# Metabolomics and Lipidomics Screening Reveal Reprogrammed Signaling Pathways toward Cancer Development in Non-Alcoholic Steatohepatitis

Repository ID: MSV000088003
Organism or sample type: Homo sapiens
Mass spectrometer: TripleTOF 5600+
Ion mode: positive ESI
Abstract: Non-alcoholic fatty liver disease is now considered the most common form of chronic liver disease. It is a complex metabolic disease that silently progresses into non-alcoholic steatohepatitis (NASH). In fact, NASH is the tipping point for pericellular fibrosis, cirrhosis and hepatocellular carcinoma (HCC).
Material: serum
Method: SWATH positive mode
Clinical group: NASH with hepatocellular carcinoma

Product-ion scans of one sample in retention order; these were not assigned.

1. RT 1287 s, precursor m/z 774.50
<peaks>
(772.580 100)
(771.504 9)
(766.513 9)
(760.561 14)
(759.557 12)
(758.566 14)
(758.225 9)
(755.533 10)
(753.472 16)
(184.073 17)
</peaks>

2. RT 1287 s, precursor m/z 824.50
<peaks>
(815.555 81)
(814.569 88)
(813.586 100)
(812.598 81)
(811.515 98)
(809.560 66)
(803.586 76)
(802.583 93)
(739.517 100)
(184.073 90)
</peaks>

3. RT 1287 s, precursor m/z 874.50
<peaks>
(863.562 38)
(857.525 26)
(854.539 25)
(739.518 28)
(627.527 31)
(604.536 44)
(603.531 60)
(600.504 55)
(599.505 100)
(575.505 50)
</peaks>

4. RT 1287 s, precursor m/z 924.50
<peaks>
(922.028 27)
(919.480 35)
(909.556 34)
(903.524 32)
(902.534 25)
(901.513 41)
(887.561 23)
(739.504 27)
(628.541 41)
(627.536 100)
</peaks>

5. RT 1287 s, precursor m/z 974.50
<peaks>
(965.506 54)
(963.616 41)
(963.470 82)
(962.681 50)
(961.657 52)
(961.476 41)
(957.580 55)
(957.470 44)
(954.643 41)
(739.512 100)
</peaks>

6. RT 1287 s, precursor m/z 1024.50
<peaks>
(1012.590 51)
(1011.683 49)
(1011.570 45)
(1010.505 100)
(1003.581 52)
(1003.336 59)
(1001.748 56)
(741.525 48)
(740.504 72)
(739.518 95)
</peaks>

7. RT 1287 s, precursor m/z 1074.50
<peaks>
(1069.675 21)
(1069.603 24)
(1068.645 59)
(1067.650 100)
(1064.602 38)
(1060.668 24)
(1053.603 22)
(1011.599 20)
(739.519 56)
(723.555 23)
</peaks>

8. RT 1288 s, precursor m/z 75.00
<peaks>
(73.062 4)
(70.064 6)
(69.043 14)
(61.029 10)
(60.081 5)
(60.045 11)
(59.048 100)
(53.038 6)
(53.001 19)
(50.017 4)
</peaks>

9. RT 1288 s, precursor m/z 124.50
<peaks>
(122.098 30)
(121.029 26)
(119.084 19)
(118.088 68)
(108.081 20)
(107.077 20)
(77.039 21)
(73.065 39)
(65.039 39)
(59.050 100)
</peaks>

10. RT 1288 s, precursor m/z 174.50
<peaks>
(163.038 13)
(158.153 100)
(149.023 37)
(135.106 17)
(135.044 12)
(121.090 13)
(117.059 12)
(102.090 12)
(91.052 12)
(73.064 16)
</peaks>

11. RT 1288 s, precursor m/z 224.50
<peaks>
(220.179 48)
(219.172 28)
(217.106 29)
(206.158 27)
(205.158 100)
(159.067 26)
(149.022 88)
(119.084 16)
(93.068 18)
(81.069 17)
</peaks>

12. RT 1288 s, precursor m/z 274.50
<peaks>
(270.278 5)
(256.297 3)
(256.268 4)
(205.086 7)
(150.026 10)
(149.023 100)
(121.028 4)
(95.084 3)
(81.069 2)
(57.069 3)
</peaks>

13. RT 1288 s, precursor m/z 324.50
<peaks>
(319.280 27)
(314.275 33)
(313.272 100)
(312.315 23)
(311.295 21)
(311.248 23)
(304.300 32)
(239.236 32)
(151.094 39)
(133.092 23)
</peaks>

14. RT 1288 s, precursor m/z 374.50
<peaks>
(371.299 22)
(355.069 27)
(339.346 25)
(338.343 100)
(311.189 32)
(199.062 20)
(195.123 41)
(181.051 58)
(149.024 55)
(133.087 20)
</peaks>

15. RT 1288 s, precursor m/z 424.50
<peaks>
(421.342 62)
(415.311 78)
(405.342 43)
(403.323 63)
(385.311 34)
(311.187 100)
(255.125 48)
(239.151 61)
(181.051 99)
(133.088 28)
</peaks>

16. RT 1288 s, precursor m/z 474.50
<peaks>
(467.376 71)
(463.343 69)
(461.321 60)
(459.308 100)
(449.366 83)
(433.363 48)
(431.355 89)
(417.364 61)
(415.348 50)
(403.359 48)
</peaks>

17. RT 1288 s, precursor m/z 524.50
<peaks>
(519.405 53)
(509.379 59)
(507.345 57)
(506.332 41)
(505.329 100)
(503.404 42)
(503.321 87)
(501.391 55)
(475.386 43)
(281.053 40)
</peaks>

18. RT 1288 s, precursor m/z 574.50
<peaks>
(561.485 62)
(561.412 41)
(560.474 52)
(559.471 100)
(559.384 43)
(557.374 86)
(555.345 48)
(551.372 84)
(550.629 70)
(279.234 83)
</peaks>

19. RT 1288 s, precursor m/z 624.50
<peaks>
(619.473 100)
(618.451 56)
(617.456 97)
(615.443 96)
(614.474 70)
(611.184 54)
(610.184 78)
(609.451 53)
(603.488 55)
(355.069 54)
</peaks>

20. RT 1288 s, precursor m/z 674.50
<peaks>
(665.433 12)
(664.442 14)
(663.435 19)
(661.522 12)
(661.403 12)
(658.503 11)
(657.388 18)
(655.417 13)
(653.402 12)
(184.074 100)
</peaks>

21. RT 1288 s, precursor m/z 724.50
<peaks>
(713.498 5)
(704.562 6)
(703.564 26)
(702.560 62)
(701.557 100)
(681.441 8)
(680.442 16)
(664.467 7)
(185.076 8)
(184.072 78)
</peaks>

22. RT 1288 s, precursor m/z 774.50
<peaks>
(772.582 100)
(761.566 15)
(759.541 13)
(758.559 18)
(757.533 17)
(755.544 13)
(753.497 22)
(751.486 13)
(723.542 12)
(184.073 21)
</peaks>

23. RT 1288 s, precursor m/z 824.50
<peaks>
(817.577 82)
(816.594 76)
(815.644 100)
(815.547 84)
(814.577 74)
(813.529 87)
(812.547 77)
(811.512 94)
(739.516 84)
(184.074 87)
</peaks>

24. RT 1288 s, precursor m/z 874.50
<peaks>
(861.518 40)
(857.555 33)
(855.568 28)
(853.563 30)
(739.517 38)
(627.538 36)
(604.539 30)
(603.533 65)
(600.514 40)
(599.503 100)
</peaks>

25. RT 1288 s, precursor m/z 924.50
<peaks>
(921.494 39)
(910.565 35)
(909.530 83)
(904.534 24)
(903.531 51)
(901.525 51)
(887.559 27)
(739.505 29)
(628.539 44)
(627.529 100)
</peaks>

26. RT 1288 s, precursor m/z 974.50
<peaks>
(963.586 42)
(963.468 74)
(961.640 51)
(961.458 41)
(957.643 43)
(954.624 41)
(952.522 36)
(951.615 39)
(740.522 48)
(739.509 100)
</peaks>

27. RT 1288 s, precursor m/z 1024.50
<peaks>
(1021.610 58)
(1019.649 43)
(1012.880 49)
(1011.635 51)
(1009.628 36)
(1007.670 38)
(1001.626 41)
(741.509 52)
(740.506 44)
(739.510 100)
</peaks>

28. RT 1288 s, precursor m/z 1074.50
<peaks>
(1069.660 76)
(1068.633 100)
(1067.649 95)
(1066.757 30)
(1065.698 32)
(1063.655 30)
(1062.687 29)
(1057.650 39)
(740.516 25)
(739.518 53)
</peaks>

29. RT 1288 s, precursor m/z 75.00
<peaks>
(70.065 4)
(69.043 14)
(68.048 5)
(65.037 4)
(61.032 10)
(60.048 11)
(59.048 100)
(53.038 7)
(53.003 17)
(51.023 4)
</peaks>

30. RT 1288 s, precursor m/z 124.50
<peaks>
(122.097 27)
(121.029 29)
(118.087 59)
(107.071 18)
(91.054 20)
(77.038 20)
(73.065 34)
(72.082 18)
(65.039 55)
(59.050 100)
</peaks>

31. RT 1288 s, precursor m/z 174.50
<peaks>
(163.039 11)
(162.118 12)
(158.154 100)
(158.098 17)
(152.144 11)
(149.024 42)
(135.107 16)
(107.079 12)
(102.092 11)
(93.064 11)
</peaks>

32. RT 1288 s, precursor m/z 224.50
<peaks>
(220.182 44)
(219.175 28)
(206.160 21)
(205.158 100)
(163.147 19)
(159.064 22)
(149.022 90)
(145.097 23)
(119.084 19)
(95.084 23)
</peaks>

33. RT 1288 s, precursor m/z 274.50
<peaks>
(270.279 4)
(256.299 4)
(256.266 4)
(205.087 7)
(150.028 9)
(149.024 100)
(121.029 4)
(95.085 3)
(81.069 3)
(57.069 3)
</peaks>

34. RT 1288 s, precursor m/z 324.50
<peaks>
(315.168 12)
(314.277 28)
(313.273 100)
(311.295 12)
(304.297 12)
(249.182 12)
(239.236 30)
(181.049 22)
(151.096 24)
(147.081 12)
</peaks>

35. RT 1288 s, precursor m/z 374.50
<peaks>
(359.296 18)
(355.068 23)
(339.345 35)
(338.344 100)
(311.186 49)
(255.123 41)
(199.062 20)
(195.123 54)
(181.051 98)
(149.024 66)
</peaks>

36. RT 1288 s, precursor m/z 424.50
<peaks>
(421.341 44)
(415.321 46)
(405.340 30)
(403.327 40)
(385.307 24)
(312.191 23)
(311.187 76)
(255.125 35)
(239.150 34)
(181.050 100)
</peaks>

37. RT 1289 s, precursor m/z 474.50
<peaks>
(467.373 64)
(465.363 52)
(463.340 62)
(461.321 50)
(459.307 100)
(449.361 83)
(435.364 50)
(431.353 84)
(417.361 60)
(403.355 58)
</peaks>

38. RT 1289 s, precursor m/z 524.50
<peaks>
(519.407 53)
(517.391 43)
(515.376 35)
(513.356 37)
(509.380 50)
(507.346 57)
(506.336 37)
(505.330 100)
(503.323 83)
(501.394 51)
</peaks>

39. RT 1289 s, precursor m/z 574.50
<peaks>
(561.483 62)
(560.477 45)
(559.474 100)
(559.389 52)
(557.370 85)
(553.375 57)
(552.382 48)
(551.373 77)
(550.629 71)
(279.234 75)
</peaks>

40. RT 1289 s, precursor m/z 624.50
<peaks>
(621.421 57)
(620.454 54)
(619.478 100)
(618.459 47)
(617.456 86)
(616.439 56)
(615.443 88)
(610.185 53)
(609.450 46)
(607.433 45)
</peaks>

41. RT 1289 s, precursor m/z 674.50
<peaks>
(665.420 9)
(664.461 10)
(663.434 17)
(661.523 12)
(661.406 11)
(657.392 12)
(655.416 9)
(653.432 9)
(651.456 11)
(184.073 100)
</peaks>

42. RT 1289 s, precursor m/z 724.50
<peaks>
(713.494 4)
(704.566 6)
(703.568 24)
(702.564 65)
(701.560 100)
(681.440 8)
(680.443 17)
(664.465 7)
(185.077 11)
(184.073 81)
</peaks>

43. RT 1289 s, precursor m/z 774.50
<peaks>
(772.581 100)
(771.535 11)
(761.580 11)
(760.578 10)
(759.559 11)
(759.222 11)
(758.575 16)
(758.222 10)
(757.527 11)
(184.075 18)
</peaks>

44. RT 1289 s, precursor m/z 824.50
<peaks>
(815.542 50)
(814.572 100)
(813.549 39)
(812.530 44)
(811.517 62)
(804.584 75)
(802.596 56)
(801.544 49)
(739.518 61)
(184.073 73)
</peaks>

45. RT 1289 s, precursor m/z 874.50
<peaks>
(861.509 37)
(859.528 47)
(857.535 54)
(855.545 55)
(851.588 40)
(739.515 68)
(603.532 80)
(600.507 65)
(599.497 100)
(575.495 65)
</peaks>

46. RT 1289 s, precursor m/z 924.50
<peaks>
(922.563 32)
(920.490 36)
(915.403 28)
(911.576 38)
(909.541 45)
(909.179 27)
(906.526 33)
(901.533 64)
(628.533 57)
(627.534 100)
</peaks>

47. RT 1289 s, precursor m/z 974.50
<peaks>
(967.527 51)
(964.478 90)
(963.487 100)
(960.534 48)
(957.613 51)
(954.664 45)
(951.678 64)
(950.563 50)
(739.519 55)
(543.275 52)
</peaks>

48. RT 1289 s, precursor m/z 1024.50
<peaks>
(1021.597 84)
(1018.623 55)
(1017.669 60)
(1016.698 97)
(1013.728 53)
(1009.668 84)
(1007.598 64)
(1003.599 56)
(740.523 62)
(739.514 100)
</peaks>

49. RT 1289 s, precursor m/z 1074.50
<peaks>
(1069.651 47)
(1068.648 71)
(1067.638 100)
(1059.680 38)
(1055.725 28)
(1054.633 23)
(1053.650 21)
(740.527 23)
(739.516 27)
(611.312 35)
</peaks>

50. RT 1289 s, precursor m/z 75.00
<peaks>
(70.063 12)
(69.043 10)
(68.048 3)
(61.028 13)
(60.045 8)
(59.048 100)
(55.053 3)
(53.039 6)
(53.001 14)
(51.022 4)
</peaks>

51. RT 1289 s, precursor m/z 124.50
<peaks>
(122.097 30)
(121.030 36)
(118.087 54)
(106.066 17)
(93.058 26)
(77.038 20)
(73.066 40)
(72.083 21)
(65.039 46)
(59.050 100)
</peaks>

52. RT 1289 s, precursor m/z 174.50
<peaks>
(170.095 14)
(158.152 100)
(158.095 21)
(149.021 55)
(135.104 20)
(120.078 12)
(105.067 12)
(102.090 20)
(73.062 15)
(57.068 12)
</peaks>

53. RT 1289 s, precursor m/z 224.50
<peaks>
(220.181 35)
(217.104 18)
(207.170 25)
(205.157 89)
(163.148 22)
(159.065 21)
(149.023 100)
(145.098 21)
(93.067 20)
(91.053 22)
</peaks>

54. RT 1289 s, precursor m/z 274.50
<peaks>
(270.279 4)
(256.302 4)
(256.264 4)
(205.085 6)
(150.027 14)
(149.024 100)
(121.029 4)
(95.085 2)
(81.070 3)
(57.070 3)
</peaks>

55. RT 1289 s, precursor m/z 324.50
<peaks>
(314.276 26)
(313.273 100)
(312.367 13)
(304.298 23)
(239.237 35)
(181.051 23)
(151.095 18)
(95.084 15)
(81.070 10)
(57.069 12)
</peaks>

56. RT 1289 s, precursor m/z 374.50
<peaks>
(371.297 31)
(363.306 21)
(353.265 26)
(339.348 25)
(338.343 89)
(311.188 57)
(255.124 40)
(195.124 45)
(181.050 100)
(149.024 77)
</peaks>

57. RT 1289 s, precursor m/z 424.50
<peaks>
(421.343 28)
(417.332 27)
(415.316 38)
(403.323 37)
(385.263 30)
(312.191 28)
(311.188 86)
(255.125 44)
(239.151 23)
(181.051 100)
</peaks>

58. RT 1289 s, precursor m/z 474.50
<peaks>
(467.374 95)
(463.346 66)
(461.326 66)
(459.306 94)
(449.367 100)
(431.354 95)
(417.357 81)
(415.336 63)
(413.342 64)
(389.343 61)
</peaks>

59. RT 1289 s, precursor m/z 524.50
<peaks>
(519.404 52)
(517.387 38)
(515.375 40)
(509.386 41)
(507.348 54)
(505.333 100)
(503.410 40)
(503.322 63)
(501.394 52)
(475.388 37)
</peaks>

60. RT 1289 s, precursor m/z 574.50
<peaks>
(561.486 36)
(561.408 64)
(560.476 43)
(559.469 100)
(557.367 67)
(555.350 40)
(552.383 34)
(551.374 63)
(550.627 55)
(279.235 65)
</peaks>

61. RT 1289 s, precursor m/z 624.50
<peaks>
(621.413 68)
(620.449 71)
(619.476 88)
(617.462 86)
(616.440 61)
(615.442 100)
(610.185 66)
(607.443 59)
(605.438 54)
(603.414 52)
</peaks>

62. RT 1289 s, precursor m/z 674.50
<peaks>
(665.428 12)
(664.454 10)
(663.447 15)
(661.532 12)
(661.422 13)
(657.372 10)
(655.417 15)
(653.422 10)
(651.452 13)
(184.074 100)
</peaks>

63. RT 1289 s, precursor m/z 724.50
<peaks>
(713.493 4)
(704.562 7)
(703.567 24)
(702.566 64)
(701.560 100)
(681.439 8)
(680.440 16)
(664.475 6)
(185.076 10)
(184.073 82)
</peaks>

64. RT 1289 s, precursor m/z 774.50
<peaks>
(772.582 100)
(771.509 9)
(761.580 13)
(760.552 13)
(759.573 11)
(758.576 12)
(758.215 11)
(753.545 10)
(752.484 13)
(184.075 19)
</peaks>

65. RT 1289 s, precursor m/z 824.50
<peaks>
(820.572 85)
(816.572 68)
(815.698 88)
(815.560 96)
(813.587 65)
(811.514 73)
(802.597 90)
(740.523 63)
(739.508 88)
(184.073 100)
</peaks>

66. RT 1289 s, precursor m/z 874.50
<peaks>
(859.534 39)
(857.517 43)
(854.557 40)
(739.513 41)
(628.544 32)
(627.536 39)
(603.535 71)
(600.508 51)
(599.503 100)
(575.505 51)
</peaks>

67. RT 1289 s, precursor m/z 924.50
<peaks>
(919.493 54)
(909.549 34)
(905.569 43)
(904.629 34)
(903.507 34)
(902.526 45)
(901.517 85)
(739.524 36)
(628.541 38)
(627.537 100)
</peaks>

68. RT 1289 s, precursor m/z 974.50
<peaks>
(969.575 53)
(968.587 50)
(967.554 56)
(965.501 64)
(963.656 48)
(963.499 74)
(959.626 50)
(958.733 81)
(956.613 49)
(739.523 100)
</peaks>

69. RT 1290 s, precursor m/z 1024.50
<peaks>
(1021.443 69)
(1019.621 67)
(1015.629 58)
(1010.573 48)
(1009.589 54)
(1007.745 59)
(1005.612 50)
(1001.632 53)
(739.518 100)
(545.289 49)
</peaks>

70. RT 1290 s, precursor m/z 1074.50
<peaks>
(1072.721 28)
(1069.661 41)
(1068.642 89)
(1067.656 100)
(1065.656 38)
(1064.667 28)
(1063.583 36)
(1058.665 28)
(1054.627 29)
(739.528 47)
</peaks>

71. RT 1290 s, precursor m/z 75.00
<peaks>
(70.065 5)
(69.045 16)
(61.033 13)
(60.051 9)
(59.050 100)
(57.070 4)
(55.053 4)
(53.039 9)
(53.002 14)
(51.023 5)
</peaks>

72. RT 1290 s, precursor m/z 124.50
<peaks>
(122.096 24)
(121.027 42)
(118.085 62)
(108.079 23)
(91.053 26)
(73.063 44)
(72.080 31)
(65.037 40)
(59.048 100)
(58.064 35)
</peaks>

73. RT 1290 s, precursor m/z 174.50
<peaks>
(159.082 11)
(158.155 100)
(158.099 16)
(157.093 11)
(156.083 14)
(152.144 19)
(149.024 48)
(135.108 17)
(102.092 11)
(73.065 14)
</peaks>

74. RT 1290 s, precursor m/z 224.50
<peaks>
(220.183 44)
(219.177 30)
(207.170 23)
(205.160 100)
(177.127 20)
(159.066 24)
(149.023 97)
(145.100 20)
(135.117 19)
(129.072 20)
</peaks>

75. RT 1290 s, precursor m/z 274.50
<peaks>
(270.282 6)
(256.300 4)
(256.266 2)
(205.087 7)
(150.028 9)
(149.025 100)
(121.029 4)
(95.085 3)
(81.069 3)
(57.070 3)
</peaks>

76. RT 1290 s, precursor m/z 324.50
<peaks>
(321.311 12)
(314.279 23)
(313.275 100)
(311.276 16)
(304.301 21)
(257.248 11)
(239.238 26)
(181.049 24)
(151.098 12)
(95.085 12)
</peaks>

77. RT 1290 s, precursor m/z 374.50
<peaks>
(355.073 14)
(339.348 14)
(338.342 46)
(311.187 53)
(255.125 39)
(199.062 24)
(195.124 30)
(181.050 100)
(149.023 40)
(109.065 14)
</peaks>

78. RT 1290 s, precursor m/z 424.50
<peaks>
(421.344 22)
(415.321 28)
(405.333 19)
(403.322 28)
(385.260 23)
(312.188 20)
(311.185 77)
(255.123 40)
(239.150 20)
(181.050 100)
</peaks>

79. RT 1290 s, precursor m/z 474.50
<peaks>
(467.376 73)
(463.341 72)
(461.323 61)
(459.305 79)
(449.364 85)
(431.356 100)
(417.369 59)
(415.343 50)
(413.345 53)
(389.346 54)
</peaks>

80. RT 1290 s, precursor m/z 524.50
<peaks>
(519.402 58)
(515.373 45)
(509.378 53)
(507.343 65)
(506.332 44)
(505.329 100)
(503.409 42)
(503.316 67)
(501.393 55)
(475.389 42)
</peaks>

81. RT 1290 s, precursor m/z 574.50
<peaks>
(561.483 47)
(561.413 78)
(560.476 50)
(559.474 89)
(557.369 100)
(555.349 48)
(552.382 51)
(551.373 74)
(550.631 66)
(279.233 69)
</peaks>

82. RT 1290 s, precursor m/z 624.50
<peaks>
(621.420 63)
(620.464 43)
(619.477 100)
(617.454 90)
(615.446 88)
(614.470 48)
(611.371 46)
(610.185 63)
(605.413 53)
(603.477 73)
</peaks>

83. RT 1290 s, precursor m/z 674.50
<peaks>
(665.417 8)
(664.435 11)
(663.444 18)
(661.519 17)
(661.404 9)
(657.434 11)
(655.422 9)
(651.443 10)
(545.315 8)
(184.074 100)
</peaks>

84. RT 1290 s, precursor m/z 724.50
<peaks>
(707.492 5)
(704.567 6)
(703.566 24)
(702.562 63)
(701.558 100)
(681.450 7)
(680.444 15)
(664.465 5)
(185.076 12)
(184.073 76)
</peaks>

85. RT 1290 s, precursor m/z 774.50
<peaks>
(772.577 100)
(770.484 9)
(761.588 9)
(760.572 9)
(759.225 11)
(758.570 13)
(758.222 10)
(757.513 11)
(751.482 12)
(184.072 18)
</peaks>

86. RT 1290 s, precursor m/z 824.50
<peaks>
(821.555 63)
(819.563 54)
(815.466 65)
(814.541 98)
(813.476 63)
(811.523 100)
(802.590 91)
(801.570 56)
(739.508 72)
(184.072 64)
</peaks>

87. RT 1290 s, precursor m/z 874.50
<peaks>
(863.572 41)
(858.529 34)
(854.534 44)
(739.511 50)
(627.534 49)
(604.542 33)
(603.531 58)
(600.506 45)
(599.506 100)
(575.507 47)
</peaks>

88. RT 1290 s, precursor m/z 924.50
<peaks>
(921.539 55)
(920.573 29)
(919.475 57)
(909.541 38)
(907.537 41)
(901.538 71)
(739.507 48)
(629.558 33)
(628.539 56)
(627.537 100)
</peaks>

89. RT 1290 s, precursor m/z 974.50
<peaks>
(969.428 46)
(968.603 47)
(966.475 66)
(965.527 63)
(964.713 56)
(964.521 44)
(963.494 100)
(739.523 90)
(531.366 61)
(491.358 46)
</peaks>

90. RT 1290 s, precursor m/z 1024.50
<peaks>
(1021.423 49)
(1019.597 51)
(1017.767 58)
(1016.700 39)
(1014.622 42)
(1010.625 43)
(1005.466 40)
(1002.593 39)
(740.508 40)
(739.518 100)
</peaks>

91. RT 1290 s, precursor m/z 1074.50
<peaks>
(1069.664 44)
(1068.648 54)
(1067.635 100)
(1065.615 15)
(1064.650 22)
(1061.560 17)
(1061.314 18)
(1056.576 17)
(740.524 21)
(739.513 20)
</peaks>

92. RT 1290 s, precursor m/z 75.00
<peaks>
(72.078 5)
(70.064 6)
(69.043 16)
(65.037 6)
(61.027 9)
(60.046 9)
(59.048 100)
(58.028 5)
(53.039 6)
(53.001 13)
</peaks>

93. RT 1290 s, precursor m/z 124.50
<peaks>
(122.095 25)
(121.031 25)
(118.086 64)
(108.079 39)
(93.059 26)
(91.053 25)
(73.064 47)
(65.038 42)
(59.048 100)
(58.065 36)
</peaks>

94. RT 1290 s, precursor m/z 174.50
<peaks>
(172.108 14)
(161.122 11)
(159.157 12)
(158.155 100)
(158.100 16)
(149.025 46)
(135.104 21)
(135.045 14)
(102.093 15)
(73.066 18)
</peaks>

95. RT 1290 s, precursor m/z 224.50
<peaks>
(220.183 35)
(219.178 33)
(217.113 21)
(205.161 100)
(177.129 19)
(177.059 15)
(163.147 16)
(159.067 19)
(149.025 77)
(145.103 17)
</peaks>

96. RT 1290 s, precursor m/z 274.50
<peaks>
(270.278 6)
(256.301 5)
(205.086 6)
(201.047 4)
(150.026 10)
(149.023 100)
(121.027 4)
(95.086 3)
(81.071 4)
(57.071 3)
</peaks>

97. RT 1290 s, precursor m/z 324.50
<peaks>
(314.276 19)
(313.273 100)
(312.364 15)
(304.299 20)
(291.226 14)
(239.233 19)
(181.049 30)
(151.098 20)
(149.024 14)
(95.086 14)
</peaks>

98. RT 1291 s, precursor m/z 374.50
<peaks>
(371.293 14)
(338.343 52)
(311.185 50)
(255.122 36)
(199.061 20)
(195.122 24)
(181.050 100)
(153.054 14)
(149.023 37)
(109.063 14)
</peaks>

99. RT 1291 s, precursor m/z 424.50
<peaks>
(415.320 31)
(403.320 18)
(385.260 33)
(312.191 33)
(311.186 89)
(255.124 44)
(199.061 23)
(182.054 19)
(181.051 100)
(153.056 18)
</peaks>

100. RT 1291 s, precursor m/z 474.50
<peaks>
(467.375 83)
(463.339 67)
(459.301 84)
(449.364 96)
(431.352 100)
(417.355 75)
(415.340 60)
(413.343 67)
(405.360 55)
(389.340 58)
</peaks>

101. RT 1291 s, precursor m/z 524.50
<peaks>
(521.418 41)
(519.401 53)
(515.368 39)
(509.377 45)
(507.347 55)
(505.331 100)
(503.407 40)
(503.318 62)
(501.395 57)
(281.050 39)
</peaks>

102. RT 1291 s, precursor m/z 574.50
<peaks>
(562.417 43)
(561.412 83)
(559.472 80)
(559.386 70)
(557.365 100)
(555.349 55)
(552.392 45)
(551.371 80)
(550.631 63)
(279.233 60)
</peaks>

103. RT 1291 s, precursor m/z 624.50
<peaks>
(621.416 53)
(620.434 54)
(619.462 100)
(617.459 70)
(616.438 47)
(615.440 81)
(614.481 45)
(610.182 63)
(609.438 44)
(605.428 47)
</peaks>

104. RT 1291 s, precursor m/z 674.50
<peaks>
(665.427 11)
(664.443 10)
(663.440 19)
(661.522 16)
(659.400 13)
(657.423 14)
(651.427 19)
(545.308 14)
(527.293 9)
(184.072 100)
</peaks>

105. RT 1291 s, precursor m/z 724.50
<peaks>
(713.497 5)
(704.569 7)
(703.567 22)
(702.565 65)
(701.561 100)
(681.446 7)
(680.442 17)
(664.465 6)
(185.077 9)
(184.074 75)
</peaks>

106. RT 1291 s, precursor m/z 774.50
<peaks>
(772.577 100)
(770.510 11)
(761.592 11)
(760.572 12)
(759.548 15)
(758.561 13)
(758.218 13)
(756.556 11)
(755.525 16)
(184.072 19)
</peaks>

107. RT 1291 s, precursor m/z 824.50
<peaks>
(818.566 66)
(815.557 83)
(814.564 84)
(812.521 58)
(811.504 100)
(808.552 75)
(803.585 80)
(802.592 94)
(739.515 87)
(184.072 76)
</peaks>

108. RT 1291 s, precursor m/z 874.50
<peaks>
(864.540 38)
(863.542 44)
(859.518 54)
(857.532 46)
(855.539 45)
(854.544 38)
(739.516 62)
(603.531 84)
(600.502 47)
(599.500 100)
</peaks>

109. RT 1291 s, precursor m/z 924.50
<peaks>
(919.462 46)
(912.487 37)
(910.571 47)
(909.548 59)
(902.532 37)
(901.504 48)
(900.568 36)
(739.503 36)
(628.541 58)
(627.539 100)
</peaks>

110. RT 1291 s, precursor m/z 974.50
<peaks>
(971.633 93)
(966.544 75)
(964.483 65)
(963.486 71)
(959.568 91)
(955.631 100)
(954.641 61)
(739.510 81)
(505.332 100)
(489.350 65)
</peaks>

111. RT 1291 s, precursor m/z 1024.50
<peaks>
(1021.434 41)
(1019.611 71)
(1016.448 46)
(1014.405 63)
(1010.659 56)
(1006.606 62)
(1002.602 47)
(1001.653 52)
(739.510 100)
(566.272 42)
</peaks>

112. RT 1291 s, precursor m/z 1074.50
<peaks>
(1072.565 27)
(1069.647 36)
(1068.631 74)
(1067.628 100)
(1064.656 26)
(1062.736 24)
(1057.622 22)
(1051.698 24)
(1051.574 24)
(739.511 56)
</peaks>

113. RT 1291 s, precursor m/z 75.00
<peaks>
(73.062 3)
(70.062 8)
(69.042 18)
(65.038 5)
(61.029 6)
(60.081 5)
(60.045 11)
(59.048 100)
(53.037 8)
(53.001 17)
</peaks>

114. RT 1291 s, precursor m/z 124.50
<peaks>
(122.096 33)
(121.029 39)
(118.087 80)
(109.009 24)
(77.038 23)
(73.065 49)
(65.038 52)
(59.071 20)
(59.048 100)
(58.065 37)
</peaks>

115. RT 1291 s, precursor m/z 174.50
<peaks>
(172.106 10)
(163.128 10)
(158.155 100)
(158.097 14)
(149.025 32)
(135.103 20)
(102.092 13)
(73.065 16)
(65.038 10)
(57.070 11)
</peaks>

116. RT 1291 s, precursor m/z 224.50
<peaks>
(220.182 39)
(217.104 18)
(211.166 15)
(206.164 16)
(205.158 76)
(159.067 26)
(149.023 100)
(145.100 16)
(133.095 16)
(107.084 16)
</peaks>

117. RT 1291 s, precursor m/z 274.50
<peaks>
(270.279 5)
(256.301 7)
(205.086 7)
(201.045 2)
(150.026 14)
(149.023 100)
(121.026 3)
(95.086 2)
(81.069 3)
(57.070 3)
</peaks>

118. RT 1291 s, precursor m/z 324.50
<peaks>
(314.272 19)
(313.272 100)
(312.361 17)
(304.300 22)
(281.211 14)
(239.235 18)
(181.049 19)
(151.096 20)
(95.083 16)
(57.068 17)
</peaks>
